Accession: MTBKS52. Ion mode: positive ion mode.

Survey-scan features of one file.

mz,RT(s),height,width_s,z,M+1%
484.268,875,4.6e1,3,-,-
243.884,875,3.2e1,6,-,-
269.094,875,2.8e1,9,-,-
787.522,875,2.3e1,3,-,-
223.980,875,1.8e1,5,-,-
304.965,875,1.7e1,3,-,-
467.260,875,8.5e1,8,-,-
290.604,875,7.6e1,9,2,40
731.422,875,2.9e1,3,-,-
599.401,875,1.8e1,4,-,-
512.216,876,6.4e1,6,-,-
537.175,876,4.2e1,6,-,-
568.136,876,1.5e1,7,-,-
302.975,876,5.1e1,14,-,-
1020.450,876,1.9e1,4,-,-
687.111,876,1.9e1,10,-,-
528.330,877,6.6e1,3,-,-
542.191,877,4.6e1,6,-,-
686.136,877,1.9e1,5,-,-
272.091,878,2.6e1,4,-,-
304.972,878,2.2e1,5,-,-
502.728,878,3.5e1,5,-,-
182.962,878,2.4e1,9,-,-
142.987,878,1.9e1,4,-,-
452.401,878,1.8e1,5,-,-
449.258,879,6.7e1,19,-,-
967.527,879,4.6e1,2,-,-
543.189,879,3.2e1,6,-,-
493.714,879,1.6e1,3,-,-
550.517,879,1.6e1,8,-,-
140.992,880,2.9e1,5,-,-
493.201,880,1.6e1,5,-,-
352.318,880,6.5e1,3,-,-
506.243,880,5.6e1,5,-,-
503.713,880,1.8e1,5,-,-
594.580,881,1.6e1,10,-,-
685.117,881,2.8e1,7,-,-
538.176,881,1.6e1,4,-,-
110.018,881,1.5e1,9,-,-
738.359,882,8.1e1,4,-,-
